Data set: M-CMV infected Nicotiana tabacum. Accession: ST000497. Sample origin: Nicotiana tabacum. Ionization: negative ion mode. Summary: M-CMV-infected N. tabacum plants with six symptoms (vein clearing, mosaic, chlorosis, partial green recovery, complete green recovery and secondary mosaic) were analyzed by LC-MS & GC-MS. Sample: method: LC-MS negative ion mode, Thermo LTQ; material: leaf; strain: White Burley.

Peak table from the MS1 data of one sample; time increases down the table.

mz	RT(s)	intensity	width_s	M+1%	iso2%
346.0	37	3.6e3	5	-	-
308.2	37	3.1e3	2	-	-
419.0	37	2.7e3	2	-	-
406.9	37	2.4e3	5	-	-
394.0	37	2.4e3	1	-	-
331.1	37	2.0e3	1	-	-
480.8	37	1.5e3	4	-	-
398.1	38	5.0e3	5	-	-
344.9	38	4.9e3	3	-	-
208.2	38	4.7e3	4	-	-
383.9	38	4.7e3	2	-	-
168.0	38	4.2e3	2	-	-
258.0	38	3.7e3	2	-	-
549.9	38	3.3e3	2	-	-
271.0	38	3.2e3	2	-	-
303.1	38	3.0e3	4	-	-
787.9	38	2.8e3	4	-	-
728.9	38	2.7e3	5	-	-
384.9	38	2.7e3	4	-	-
594.0	38	2.7e3	2	-	-
346.9	38	2.6e3	4	-	-
472.9	38	2.6e3	5	-	-
848.1	38	2.5e3	5	-	-
680.7	38	2.5e3	4	-	-
647.9	38	2.2e3	4	-	-
416.8	38	2.2e3	2	-	-
899.5	38	2.0e3	3	78	-
730.8	38	2.0e3	5	-	-
654.9	38	1.9e3	3	-	-
112.9	38	1.9e3	1	-	-
314.9	38	1.7e3	2	-	-
664.7	38	1.7e3	3	-	-
606.9	38	1.6e3	4	-	-
643.8	38	1.6e3	3	-	-
604.9	38	1.5e3	3	-	-
372.8	38	5.2e3	2	-	-
246.9	38	5.0e3	2	-	-
276.1	38	3.8e3	7	-	-
472.1	38	3.1e3	2	-	-
849.4	38	3.1e3	3	-	-
615.9	38	3.0e3	3	-	-
613.9	38	3.0e3	3	-	-
727.8	38	2.9e3	4	-	-
541.7	38	2.8e3	3	-	-
749.6	38	2.8e3	4	-	-
784.7	38	2.8e3	3	-	-
412.7	38	2.7e3	4	-	-
610.8	38	2.6e3	5	-	-
762.6	38	2.6e3	4	72	-
649.8	38	2.5e3	4	-	-
586.7	38	2.5e3	5	-	-
537.8	38	2.5e3	3	-	-
584.1	38	2.5e3	4	-	-
394.9	38	2.4e3	3	-	-
546.9	38	2.4e3	5	-	-
711.9	38	2.4e3	4	-	-
709.7	38	2.4e3	4	-	-
561.9	38	2.3e3	3	-	-
562.9	38	2.3e3	4	-	-
379.0	38	2.3e3	2	-	-
734.6	38	2.2e3	3	-	-
522.9	38	2.2e3	4	-	-
866.6	38	2.1e3	4	-	-
646.8	38	2.1e3	4	-	-
774.4	38	2.1e3	3	-	-
608.8	38	2.0e3	3	-	-
697.9	38	2.0e3	2	-	-
511.9	38	1.9e3	6	-	-
912.0	38	1.9e3	2	-	-
577.8	38	1.9e3	4	-	-
572.9	38	1.9e3	5	-	-
864.5	38	1.8e3	3	-	-
815.8	38	1.7e3	6	-	-
619.5	38	1.3e3	2	-	-
239.0	39	5.0e3	2	-	-
539.6	39	4.8e3	2	-	-
474.7	39	4.6e3	2	-	-
338.8	39	4.2e3	3	-	-
639.6	39	3.5e3	3	-	-
540.6	39	3.3e3	2	-	-
339.9	39	3.2e3	3	-	-
676.7	39	2.9e3	4	-	-
982.4	39	2.8e3	3	-	-
564.9	39	2.6e3	4	-	-
928.4	39	2.5e3	2	-	-
681.8	39	2.5e3	2	-	-
642.0	39	2.4e3	5	-	-
587.7	39	2.4e3	4	-	-
376.9	39	2.3e3	4	-	-
708.8	39	2.2e3	3	-	-
700.6	39	2.2e3	3	-	-
825.3	39	2.1e3	3	-	-
719.9	39	1.9e3	6	69	-
739.7	39	1.9e3	3	-	-
844.9	39	1.9e3	5	-	-
611.9	39	1.8e3	5	-	-
839.5	39	1.7e3	3	-	-
767.1	39	5.1e3	3	-	-
601.6	39	5.1e3	2	-	-
970.6	39	5.0e3	2	-	-
